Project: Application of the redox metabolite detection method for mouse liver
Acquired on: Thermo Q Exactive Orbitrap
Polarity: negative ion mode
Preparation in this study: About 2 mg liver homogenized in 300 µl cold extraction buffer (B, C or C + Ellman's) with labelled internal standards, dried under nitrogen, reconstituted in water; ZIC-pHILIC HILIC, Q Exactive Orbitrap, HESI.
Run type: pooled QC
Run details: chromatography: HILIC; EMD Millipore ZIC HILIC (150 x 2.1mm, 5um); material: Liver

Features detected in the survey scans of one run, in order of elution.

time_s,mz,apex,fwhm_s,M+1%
1174,378.877,2.4e4,3,-
1174,647.775,1.9e4,9,-
1175,403.875,3.3e4,6,-
1175,333.899,2.9e4,21,-
1175,402.873,2.5e4,23,-
1175,424.853,2.5e4,9,-
1175,558.802,2.1e4,34,-
1175,568.815,2.1e4,8,-
1177,401.872,5.2e4,30,-
1177,134.986,4.4e4,140,-
1177,462.850,3.2e4,8,-
1177,606.780,3.2e4,35,-
1177,439.863,2.9e4,11,-
1177,93.019,2.5e4,12,-
1177,411.863,2.4e4,9,-
1177,131.071,2.2e4,9,-
1177,370.889,2.1e4,18,-
1177,341.869,1.9e4,6,-
1177,156.908,1.8e4,9,-
1177,211.134,1.8e4,6,-
1178,397.860,8.6e4,30,-
1178,450.842,6.4e4,32,-
1178,368.384,3.6e4,9,61
1178,346.915,2.4e4,17,-
1178,758.759,2.1e4,12,-
1178,83.014,2.1e4,44,-
1178,154.088,2.0e4,15,-
1178,526.828,1.8e4,10,-
1180,268.924,1.6e5,43,-
1180,559.816,7.3e4,11,-
1180,386.881,4.0e4,21,-
1180,503.824,3.9e4,8,-
1180,438.866,3.6e4,15,-
1180,576.803,3.4e4,26,-
1180,355.878,2.8e4,6,-
1180,145.124,2.8e4,77,-
1180,495.835,2.5e4,20,-
1180,112.999,2.5e4,12,-
1180,540.806,2.3e4,22,-
1180,444.849,2.3e4,18,-
1180,550.813,2.1e4,6,-
1180,735.753,2.0e4,14,-
1180,515.831,2.0e4,21,-
1181,632.795,6.1e4,15,-
1181,579.812,1.9e4,15,-
1181,478.858,4.8e4,37,-
1181,523.820,4.6e4,23,-
1181,356.885,4.2e4,24,-
1181,303.903,3.7e4,17,-
1181,389.871,3.7e4,14,-
1181,391.867,2.8e4,14,-
1181,395.969,2.3e4,9,-
1181,567.804,2.1e4,6,-
1181,414.848,2.0e4,6,-
1181,371.871,1.8e4,8,-
1183,184.968,1.8e5,50,-
1183,344.878,1.1e5,36,-
1183,556.807,4.6e4,26,-
1183,350.893,3.7e4,9,-
1183,80.012,3.4e4,39,-
1183,368.872,2.6e4,26,-
1183,183.103,2.5e4,21,-
1183,446.874,2.1e4,5,-
1183,924.680,2.0e4,12,-
1183,441.846,1.8e4,15,-
1184,144.976,1.1e5,45,-
1184,665.781,4.6e4,21,-
1184,117.929,4.4e4,83,-
1184,384.876,4.3e4,9,-
1184,336.889,3.0e4,18,-
1184,738.762,2.8e4,23,-
1184,246.942,2.7e4,8,-
1184,771.749,2.7e4,17,-
1184,864.726,2.6e4,6,-
1184,693.766,2.0e4,9,-
1184,376.882,1.9e4,9,-
1186,824.730,1.3e5,23,-
1186,718.765,9.3e4,27,-
1186,930.695,6.7e4,23,-
1186,685.779,4.1e4,19,-
1186,453.850,3.9e4,14,-
1186,456.857,2.2e4,22,-
1186,336.900,2.1e4,28,-
1186,512.846,2.0e4,8,-
1187,682.771,2.3e4,6,-
1187,401.370,4.4e4,6,-
1187,412.886,4.3e4,37,-
1187,409.867,4.1e4,5,-
1187,609.791,3.9e4,24,-
1187,338.885,3.8e4,15,-
1187,96.988,3.7e4,41,-
1187,470.838,2.8e4,6,-
1187,86.025,2.6e4,62,-
1187,484.850,2.2e4,3,-
1187,312.173,2.2e4,9,-
1189,652.792,3.7e4,27,-
1189,166.958,7.3e4,47,-
1189,372.894,6.1e4,42,-
1189,629.787,5.0e4,6,-
1189,335.900,3.2e4,26,-
1189,93.019,2.6e4,6,-
1189,654.784,2.0e4,8,-
1189,280.943,1.9e4,9,-
1190,291.895,9.4e4,44,-
1190,306.922,7.6e4,43,-
1190,662.774,4.2e4,3,-
1190,240.950,3.5e4,51,-
1190,149.010,2.6e4,17,-
1190,133.066,2.0e4,9,-
1192,348.388,3.7e4,5,-
1192,272.922,3.0e4,5,-
1192,141.056,2.4e4,23,-
1192,126.020,2.4e4,17,-
1192,123.056,2.3e4,9,-
1192,411.863,2.2e4,11,-
1192,314.900,2.0e4,11,-
1192,223.134,2.0e4,15,-
1192,123.009,1.9e4,14,-
1193,419.867,2.0e4,5,-
1193,229.935,3.4e4,35,-
1193,477.834,2.1e4,5,-
1193,94.030,2.0e4,20,-
1193,361.865,1.9e4,8,-
1195,195.906,2.6e4,42,-
1195,673.770,2.3e4,7,-
1195,640.782,1.9e4,24,-
1195,156.909,1.9e4,12,-
1196,408.855,5.6e4,26,-
1196,461.840,2.3e4,11,-
1198,628.773,4.6e4,15,-
1198,405.847,3.2e4,11,-
1198,734.739,2.5e4,12,-
1198,840.706,2.3e4,24,-
1198,294.912,2.3e4,13,-
1198,74.994,2.2e4,35,-
1198,295.907,2.2e4,21,-
1198,125.061,2.0e4,9,-
1198,114.934,1.9e4,21,-
1199,522.806,5.4e4,12,-
1199,562.800,4.9e4,12,-
1199,355.872,4.8e4,11,-
1200,96.978,5.0e4,45,-
1200,375.869,3.3e4,15,-
1200,93.019,2.8e4,9,-
1200,388.867,2.5e4,17,-
1200,425.843,2.4e4,9,-
1200,458.830,2.1e4,12,-
1200,112.999,2.0e4,27,-
1200,564.795,1.9e4,6,-
1201,456.835,8.2e4,14,-
1201,352.865,2.9e4,12,-
1201,322.896,2.3e4,17,-
1201,516.789,2.1e4,6,-
1203,416.842,1.7e5,14,-
1203,450.817,3.3e4,9,-
1203,424.830,2.8e4,8,-
1203,644.747,2.5e4,11,-
1203,328.925,2.5e4,17,-
1203,130.051,2.4e4,30,-
1203,116.035,2.3e4,32,-
1203,116.072,2.2e4,14,-
1203,622.756,2.2e4,6,-
1203,578.774,2.0e4,11,-
1203,140.966,1.8e4,11,-
1204,538.779,4.5e4,10,-
1204,254.919,2.9e4,20,-
1204,93.019,2.4e4,14,-
1204,441.817,1.8e4,6,-
1205,410.825,3.5e4,12,-
1206,350.871,1.8e5,14,-
1206,472.809,5.8e4,12,-
1206,344.853,4.4e4,11,-
1206,372.860,2.9e4,8,-
1206,246.904,2.8e4,20,-
1206,363.860,2.6e4,8,-
1206,466.791,2.4e4,3,-
1206,660.720,2.2e4,10,-
1206,532.762,2.1e4,6,-
1206,151.077,2.0e4,29,-
1206,133.066,1.9e4,29,-
1206,360.851,1.8e4,6,-
1207,138.942,1.2e5,9,-
1207,178.934,7.8e4,21,-
1207,206.911,3.3e4,21,-
1207,554.755,2.9e4,11,-
1207,312.876,2.0e4,10,-
1208,328.850,2.6e4,14,-
1209,366.845,1.3e5,15,-
1209,432.816,1.1e5,11,-
1209,488.783,4.6e4,12,-
1209,201.113,1.8e4,14,-
1209,404.842,1.8e4,12,-
1210,326.852,1.7e5,21,-
1210,448.790,8.2e4,16,-
1210,222.924,3.4e4,21,-
1210,278.881,2.8e4,12,-
1212,570.729,3.3e4,11,-
1212,426.798,2.9e4,14,-
1212,368.842,2.4e4,8,-
1212,154.087,2.1e4,60,-
